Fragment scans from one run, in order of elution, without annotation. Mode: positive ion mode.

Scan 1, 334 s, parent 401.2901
115.9648 (24)
135.0048 (42)
141.0250 (45)
149.0548 (34)
165.0901 (46)
226.9468 (28)
232.0591 (27)
250.9116 (59)
258.1724 (37)
282.1405 (25)
293.1936 (30)
306.0587 (33)
306.1792 (47)
331.1889 (25)
343.1548 (39)
343.2202 (24)
353.1183 (39)
357.9902 (40)
358.1607 (53)
377.0522 (79)
399.0743 (28)
399.2361 (27)
399.3138 (162)
401.2849 (1000)

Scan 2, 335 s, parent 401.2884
118.0734 (44)
123.1159 (33)
133.0597 (46)
149.0601 (68)
208.9534 (60)
245.1411 (52)
245.9340 (39)
263.9005 (73)
271.9274 (39)
275.0017 (50)
275.8923 (70)
280.1728 (44)
284.1671 (48)
287.9294 (48)
289.0204 (37)
316.9433 (31)
338.9854 (54)
359.1766 (39)
367.1854 (60)
368.0092 (62)
374.9074 (37)
376.9922 (54)
379.0074 (60)
382.3255 (52)
383.2987 (46)
384.3215 (58)
399.0651 (31)
399.1029 (112)
399.3010 (242)
401.2858 (1000)

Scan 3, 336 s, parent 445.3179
111.0827 (98)
130.0491 (55)
132.0101 (75)
135.0011 (55)
143.0311 (68)
149.0548 (59)
153.0852 (111)
165.0904 (52)
195.0952 (68)
196.9992 (68)
197.0879 (121)
226.9448 (59)
237.0177 (75)
238.0956 (55)
255.0065 (52)
258.0434 (94)
259.1721 (65)
288.8741 (98)
320.3481 (72)
321.1332 (59)
333.1038 (55)
343.1697 (65)
347.8380 (104)
366.9409 (62)
401.1789 (81)
401.2155 (68)
402.0180 (59)
402.2580 (91)
404.9997 (78)
407.0611 (75)
417.0957 (81)
422.0393 (62)
442.3526 (55)
443.2858 (85)
443.3341 (107)
445.3149 (1000)

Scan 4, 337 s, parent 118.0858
76.9305 (24)
118.0845 (1000)

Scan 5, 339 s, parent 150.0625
105.0350 (716)
106.0338 (252)
126.0256 (220)
140.0375 (309)
144.0043 (203)
150.0661 (1000)

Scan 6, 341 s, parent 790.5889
117.0404 (104)
117.0871 (226)
118.0965 (104)
146.0540 (154)
167.0665 (100)
168.0331 (86)
175.9524 (86)
184.0724 (118)
195.0934 (122)
262.0818 (100)
284.9482 (181)
299.1487 (104)
331.1570 (104)
340.2886 (140)
353.9659 (154)
377.9333 (217)
391.0894 (100)
411.9391 (86)
464.2264 (122)
488.2583 (177)
500.9126 (127)
541.9298 (91)
551.1263 (86)
583.2559 (91)
591.3243 (131)
594.3481 (136)
610.9778 (145)
618.0649 (109)
660.4713 (145)
683.1994 (109)
696.2296 (91)
743.0132 (104)
773.4269 (91)
773.5510 (91)
789.0783 (109)
790.5942 (1000)

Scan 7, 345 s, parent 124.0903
84.0440 (1000)

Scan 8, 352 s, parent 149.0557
77.0375 (35)
105.0337 (230)
107.0577 (34)
129.9804 (30)
149.0592 (1000)

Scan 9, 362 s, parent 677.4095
167.9818 (40)
184.0475 (42)
192.9801 (36)
204.1256 (42)
227.0909 (50)
235.0860 (48)
252.9942 (42)
261.9145 (46)
281.9539 (44)
285.0553 (44)
285.1414 (46)
286.9900 (40)
298.1271 (34)
337.1035 (486)
338.1092 (34)
365.1366 (1000)
366.1456 (54)
445.0311 (58)
460.2794 (36)
481.9135 (52)
485.4864 (36)
491.7836 (44)
498.2591 (60)
500.7087 (69)
515.2598 (46)
515.3346 (85)
538.5129 (38)
573.3565 (58)
585.8823 (34)
607.8076 (46)
618.0061 (65)
630.1251 (42)
632.4127 (40)
660.3839 (60)
675.5473 (52)
677.4178 (807)

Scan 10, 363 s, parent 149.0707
105.0331 (1000)

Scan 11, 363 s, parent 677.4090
180.0593 (36)
183.0657 (40)
186.0757 (44)
226.9434 (39)
292.2965 (43)
303.1621 (32)
337.0296 (55)
337.1068 (444)
338.1098 (55)
351.3286 (32)
351.9725 (30)
361.1960 (32)
365.0620 (56)
365.0847 (58)
365.1355 (1000)
366.1368 (92)
366.2039 (33)
481.8808 (33)
505.3823 (32)
531.2447 (30)
573.3500 (51)
573.3903 (56)
638.9944 (32)
657.0165 (32)

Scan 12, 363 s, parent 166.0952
84.0356 (96)
84.9590 (201)
102.9697 (86)
120.9696 (83)
123.0473 (54)
124.0873 (920)
125.0720 (124)
127.0649 (73)
138.1043 (96)
148.0845 (73)
162.0064 (156)
166.0991 (1000)

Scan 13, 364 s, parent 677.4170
159.0887 (44)
184.0689 (60)
250.9670 (44)
266.2866 (70)
276.1271 (49)
294.0934 (60)
297.1139 (49)
327.1065 (75)
333.0316 (55)
337.0028 (70)
337.1061 (493)
338.0917 (161)
342.1941 (57)
365.0345 (44)
365.1344 (1000)
366.1065 (49)
366.1400 (127)
367.1338 (44)
413.0860 (49)
427.2132 (88)
446.0550 (52)
459.2335 (68)
473.2399 (55)
495.7797 (49)
515.3224 (65)
522.9833 (44)
527.2162 (47)
563.6367 (57)
568.8274 (70)
573.9907 (68)
586.2350 (57)
595.0168 (55)
631.3150 (49)
631.4025 (151)
632.5839 (55)
645.1251 (68)

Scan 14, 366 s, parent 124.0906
123.0913 (177)
124.0236 (29)
124.0389 (32)
124.0873 (1000)

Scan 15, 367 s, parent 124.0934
83.0614 (1000)
84.0469 (919)
107.9028 (865)

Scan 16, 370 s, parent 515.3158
86.0993 (56)
95.0831 (47)
104.1070 (460)
146.9819 (95)
162.9493 (40)
180.9555 (31)
184.0700 (58)
195.0069 (33)
198.9668 (45)
313.2731 (113)
314.2715 (59)
328.1197 (31)
331.2155 (39)
372.7063 (33)
459.1919 (83)
459.2496 (1000)
460.2476 (111)
478.3116 (37)
485.7757 (50)
486.2803 (66)
486.8066 (59)
512.3845 (63)
513.2999 (41)
515.3096 (286)

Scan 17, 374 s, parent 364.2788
76.9997 (75)
101.0610 (87)
149.0190 (91)
161.9987 (112)
206.8103 (133)
240.1102 (95)
243.0948 (149)
334.8326 (83)
344.2057 (170)
347.2078 (75)
364.2820 (1000)

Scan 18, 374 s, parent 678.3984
122.0666 (37)
136.9312 (40)
198.9458 (33)
199.0674 (47)
209.1177 (31)
226.9934 (31)
328.2133 (45)
336.9463 (65)
337.0123 (31)
337.1057 (1000)
338.0714 (31)
338.1066 (142)
339.2030 (31)
341.2035 (31)
355.1731 (32)
365.0970 (52)
365.1342 (822)
366.1315 (88)
447.8898 (35)
463.2296 (31)
467.2002 (37)
505.7678 (33)
552.2808 (36)
573.3712 (61)
582.1461 (40)
600.8746 (31)
621.4200 (39)
623.1924 (33)
634.2510 (35)
635.2147 (48)
663.4012 (33)

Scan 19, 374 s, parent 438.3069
80.9495 (72)
85.1023 (159)
86.0994 (136)
111.1107 (83)
119.0561 (136)
173.1685 (68)
198.0562 (177)
239.1493 (87)
248.9124 (79)
254.9829 (98)
261.1660 (83)
265.7723 (68)
266.1664 (143)
266.2811 (1000)
267.2631 (91)
267.2844 (102)
268.2913 (68)
277.1258 (113)
284.2964 (128)
287.0383 (79)
295.1544 (94)
313.2864 (91)
319.6682 (94)
321.1457 (102)
339.0126 (98)
351.2137 (68)
353.1731 (64)
364.2578 (121)
385.2358 (83)
395.2109 (68)
395.2612 (79)
420.2325 (72)
420.2893 (268)
432.9223 (121)
436.1617 (72)
436.2847 (132)

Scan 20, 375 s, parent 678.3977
104.1065 (160)
163.1077 (35)
164.0123 (61)
168.0722 (61)
184.0719 (48)
254.9922 (45)
280.1512 (52)
323.9411 (56)
337.1040 (1000)
338.1100 (355)
361.2277 (37)
365.1371 (827)
366.1382 (431)
366.2701 (56)
378.8329 (67)
381.9553 (58)
392.1867 (48)
451.7055 (104)
459.2022 (48)
459.2365 (39)
467.1327 (37)
479.2848 (54)
483.7079 (39)
518.3267 (43)
519.3444 (37)
538.3199 (37)
539.3219 (37)
572.2443 (43)
619.3481 (37)
629.1076 (50)
659.0956 (50)
661.4724 (41)
663.8436 (48)
664.3898 (41)
675.3624 (37)
675.5502 (52)

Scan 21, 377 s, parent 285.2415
80.9494 (79)
95.0818 (58)
97.0655 (130)
113.1322 (58)
135.0860 (113)
135.1181 (89)
157.0300 (79)
162.9488 (65)
184.0749 (103)
202.0566 (86)
220.0508 (62)
225.1670 (79)
229.2068 (123)
265.1394 (82)
272.9626 (96)
285.2449 (1000)

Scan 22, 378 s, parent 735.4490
89.0622 (84)
125.0018 (84)
135.0026 (66)
180.9449 (58)
184.0733 (218)
199.0675 (89)
202.0126 (73)
221.0796 (52)
307.0135 (55)
319.8628 (66)
332.1295 (63)
337.1023 (108)
338.1062 (55)
345.9042 (63)
346.1562 (55)
382.0225 (66)
397.2523 (71)
437.2162 (131)
449.2684 (58)
477.1521 (71)
496.3586 (55)
518.3240 (81)
533.1786 (58)
573.3566 (55)
631.7865 (55)
632.4037 (94)
643.2325 (58)
674.1534 (63)
685.0139 (81)
689.4564 (278)
717.2398 (58)
721.7230 (58)
732.5529 (81)
732.6038 (58)
733.2767 (55)
735.4509 (1000)

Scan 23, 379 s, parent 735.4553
110.0713 (57)
123.0441 (59)
134.0696 (78)
140.0577 (90)
168.0702 (81)
184.0712 (386)
185.0414 (57)
185.0620 (90)
221.0599 (52)
241.1030 (62)
255.1073 (66)
289.1015 (81)
321.2113 (55)
337.1045 (55)
339.0672 (57)
363.1934 (55)
407.6540 (97)
409.1207 (71)
419.1657 (50)
427.1946 (55)
436.0579 (55)
438.2953 (237)
456.2261 (52)
466.8391 (47)
475.1658 (62)
475.2871 (97)
478.2423 (69)
486.3016 (55)
586.9667 (57)
598.2300 (50)
689.3995 (83)
689.4552 (97)
714.1155 (64)
731.9812 (59)
733.5447 (59)
735.4557 (1000)

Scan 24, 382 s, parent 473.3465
120.9659 (81)
123.0836 (94)
134.9685 (81)
136.0066 (67)
155.1424 (53)
161.1299 (47)
172.8988 (56)
191.0592 (69)
249.0175 (67)
261.1646 (114)
287.1456 (69)
289.9361 (72)
299.2578 (78)
307.2833 (89)
317.9682 (56)
328.9975 (64)
336.2185 (47)
341.2571 (53)
345.0833 (72)
345.2373 (61)
354.2065 (56)
355.1635 (44)
371.2271 (47)
373.7056 (83)
383.1970 (56)
393.4713 (100)
414.1776 (47)
416.2453 (56)
421.0902 (64)
431.1977 (56)
433.2354 (81)
441.2493 (47)
473.3475 (1000)

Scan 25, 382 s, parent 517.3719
86.0320 (70)
86.0949 (58)
104.1050 (174)
135.1234 (82)
146.9795 (107)
177.0490 (61)
184.0721 (1000)
197.1136 (82)
210.9613 (46)
229.1568 (56)
240.1033 (48)
263.0416 (77)
271.0954 (39)
281.0008 (73)
282.9796 (48)
298.1538 (53)
301.0093 (65)
313.2679 (87)
314.2751 (70)
337.1077 (56)
382.9429 (68)
416.0759 (48)
423.0127 (58)
459.1217 (56)
459.2472 (441)
460.2575 (145)
461.2554 (39)
471.2685 (56)
478.9726 (48)
487.5378 (44)
501.2592 (82)
504.3579 (77)
515.2734 (70)
515.3469 (39)
515.4872 (39)
517.3771 (811)

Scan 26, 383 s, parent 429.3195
101.0712 (52)
105.0340 (50)
120.0726 (52)
162.1122 (64)
218.0728 (64)
256.9760 (87)
257.1088 (77)
259.0467 (52)
271.0024 (50)
280.9802 (66)
288.0638 (57)
310.0693 (64)
340.9407 (48)
358.2004 (73)
377.1331 (52)
381.2271 (52)
386.2403 (66)
391.9373 (64)
427.1359 (48)
427.2998 (91)
427.3676 (73)
429.3197 (1000)

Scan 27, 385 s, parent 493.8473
86.0983 (78)
104.1077 (316)
125.0054 (48)
166.0650 (48)
179.0083 (31)
184.0741 (1000)
185.0772 (109)
229.0465 (31)
258.1117 (45)
313.2663 (47)
407.0546 (31)
478.3200 (39)
479.3254 (35)

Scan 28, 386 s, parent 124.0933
83.0592 (1000)
84.0469 (563)
90.9419 (333)
113.9673 (354)

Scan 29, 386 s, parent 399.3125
85.0276 (145)
109.1000 (72)
127.1092 (48)
133.9776 (96)
137.0853 (90)
141.1084 (78)
179.0656 (90)
193.9829 (78)
210.8748 (54)
210.9223 (105)
213.1063 (66)
218.9507 (66)
234.0053 (69)
248.0205 (90)
253.2215 (75)
258.8949 (54)
271.0580 (60)
285.0686 (90)
295.2318 (87)
296.2837 (63)
296.3159 (111)
301.1676 (66)
310.9792 (126)
317.0246 (66)
331.1707 (96)
337.1110 (75)
340.2260 (51)
341.2810 (93)
343.2724 (48)
356.9971 (69)
399.3078 (1000)

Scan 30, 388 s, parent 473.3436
86.0941 (76)
158.9878 (80)
184.0747 (56)
233.0827 (125)
235.9733 (59)
237.9757 (76)
238.1821 (87)
298.9635 (76)
323.1591 (122)
337.2057 (62)
340.9112 (66)
341.2040 (83)
373.2224 (62)
385.2423 (69)
397.0862 (90)
412.2226 (73)
415.2217 (94)
431.2556 (76)
433.2285 (59)
434.2802 (66)
444.2683 (111)
453.2415 (80)
455.9817 (76)
470.3332 (101)
471.2530 (59)
473.3453 (1000)

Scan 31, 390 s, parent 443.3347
109.0636 (67)
126.0766 (49)
135.0030 (58)
144.9421 (61)
163.0789 (58)
189.1271 (55)
198.0516 (49)
210.9996 (52)
216.0258 (52)
238.1912 (46)
252.0644 (46)
257.9803 (72)
274.9498 (61)
306.9395 (70)
308.2648 (64)
315.1933 (49)
325.9376 (75)
342.1480 (93)
357.2371 (55)
371.1604 (49)
374.9200 (46)
389.1264 (87)
395.1589 (64)
398.2700 (46)
399.2356 (90)
401.9140 (52)
408.0651 (70)
422.2929 (55)
441.2682 (55)
441.3364 (87)
441.3840 (58)
443.3296 (1000)

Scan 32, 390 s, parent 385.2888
79.0560 (47)
109.0641 (58)
130.0859 (42)
130.1557 (35)
154.9400 (62)
183.0656 (49)
196.0948 (49)
203.0573 (42)
215.1252 (38)
229.1267 (64)
271.0993 (40)
287.1096 (58)
301.0728 (102)
312.9349 (35)
313.0594 (40)
340.8833 (49)
341.1965 (35)
367.1205 (38)
374.2122 (44)
383.1213 (53)
383.2702 (60)
385.2922 (1000)

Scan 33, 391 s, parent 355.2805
119.0348 (58)
123.0429 (78)
131.0947 (150)
153.0672 (119)
189.1134 (92)
297.2389 (75)
312.1420 (68)
321.1967 (78)
328.2053 (75)
331.3020 (71)
339.2872 (75)
341.6642 (160)
353.1840 (54)
355.2814 (1000)

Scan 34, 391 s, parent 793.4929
86.0976 (76)
87.0453 (86)
183.0658 (89)
184.0594 (60)
198.0858 (60)
207.1021 (73)
269.9341 (57)
271.0941 (47)
291.2273 (68)
303.9968 (44)
327.2185 (57)
357.1799 (57)
390.3081 (47)
393.1869 (78)
393.9564 (55)
415.0198 (52)
465.2837 (52)
486.9073 (50)
539.5212 (47)
590.7640 (52)
616.9152 (52)
642.1120 (63)
646.9963 (52)
648.2969 (60)
662.1439 (76)
689.9692 (65)
697.4110 (60)
739.0461 (55)
747.4997 (162)
748.4995 (84)
774.6110 (63)
789.5391 (117)
790.4909 (47)
791.0178 (76)
791.4995 (47)
793.4879 (1000)

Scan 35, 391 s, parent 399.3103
85.0274 (148)
86.9052 (25)
133.9676 (30)
152.1966 (36)
180.1015 (40)
184.0647 (50)
208.9657 (34)
240.2369 (42)
247.9508 (27)
275.2903 (47)
297.2948 (33)
299.1663 (24)
299.1964 (25)
331.9600 (36)
336.9458 (45)
337.0921 (34)
352.3869 (34)
360.7248 (31)
383.2590 (28)
397.1761 (34)
397.3075 (27)
399.3088 (1000)

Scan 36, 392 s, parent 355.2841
80.9469 (44)
89.0426 (56)
111.0818 (51)
147.0645 (71)
154.0896 (73)
158.0627 (49)
186.1558 (46)
190.8013 (41)
195.1714 (54)
207.0711 (110)
209.0807 (90)
214.8734 (41)
222.0655 (76)
226.1031 (68)
268.0116 (59)
275.0338 (59)
288.9237 (46)
295.9630 (54)
296.1405 (59)
314.1164 (68)
314.9767 (81)
315.0720 (51)
319.2954 (88)
328.1844 (54)
333.3078 (44)
338.2734 (46)
355.2790 (1000)

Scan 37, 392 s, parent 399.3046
85.0301 (64)
86.0330 (80)
115.9641 (29)
133.9678 (56)
144.1000 (36)
145.0493 (35)
173.0141 (36)
183.1041 (48)
192.1113 (24)
212.0832 (25)
243.9327 (32)
267.1200 (32)
311.3376 (27)
316.1580 (33)
333.6509 (25)
339.2610 (33)
339.9366 (28)
355.1224 (24)
356.2280 (31)
357.2263 (32)
358.8583 (23)
367.9982 (67)
379.0325 (36)
384.1031 (23)
387.2265 (35)
399.3077 (1000)

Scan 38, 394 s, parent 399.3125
85.0288 (210)
99.0790 (34)
103.0398 (46)
104.0450 (35)
123.0397 (69)
149.0588 (39)
180.9542 (28)
198.0237 (42)
201.1241 (28)
203.1799 (32)
214.9939 (39)
219.1868 (26)
224.1001 (40)
233.0229 (42)
238.9372 (39)
251.2608 (25)
264.9630 (26)
276.9762 (34)
283.2547 (52)
285.0706 (39)
299.0944 (37)
310.3072 (28)
337.0844 (26)
338.1067 (46)
339.1292 (52)
341.2623 (82)
349.1836 (26)
397.1796 (28)
397.2926 (39)
399.3070 (1000)

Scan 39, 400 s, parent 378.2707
89.0596 (197)
147.1126 (81)
161.1320 (129)
177.1093 (78)
183.2010 (115)
189.1082 (64)
195.1291 (95)
201.1670 (61)
259.2420 (58)
263.2464 (64)
277.1089 (92)
277.1558 (95)
287.2399 (54)
290.1335 (71)
317.2103 (58)
330.9374 (98)
331.8088 (108)
333.8709 (64)
336.2004 (68)
348.8700 (78)
353.8013 (149)
359.1678 (61)
375.7498 (58)
376.3164 (739)
378.2699 (1000)

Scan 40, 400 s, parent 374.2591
82.9427 (106)
109.0984 (110)
111.1128 (106)
111.9846 (96)
112.0279 (138)
121.0343 (179)
123.1204 (170)
132.9877 (106)
133.0852 (106)
133.1082 (239)
137.1357 (106)
140.1160 (124)
149.1324 (133)
159.1154 (110)
164.9198 (124)
178.2237 (151)
180.1137 (106)
197.1256 (188)
206.1122 (156)
207.1815 (106)
211.1688 (115)
235.0870 (119)
237.2314 (142)
243.1434 (358)
245.2345 (266)
248.8848 (110)
260.7958 (151)
263.2327 (477)
285.2739 (133)
306.1353 (206)
337.2121 (147)
337.2734 (179)
338.2764 (193)
339.2646 (170)
363.0674 (115)
374.2594 (1000)

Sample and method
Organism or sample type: Homo sapiens
Instrument: impact
Sample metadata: method: C18 reverse phase, ESI positive, Maxis Impact HD; material: feces; extract: ethanol-water (9:1); time: day 12; clinical group: healthy
Data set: Malawi Legume Study
Tags: Stool, metabolomics
Accession: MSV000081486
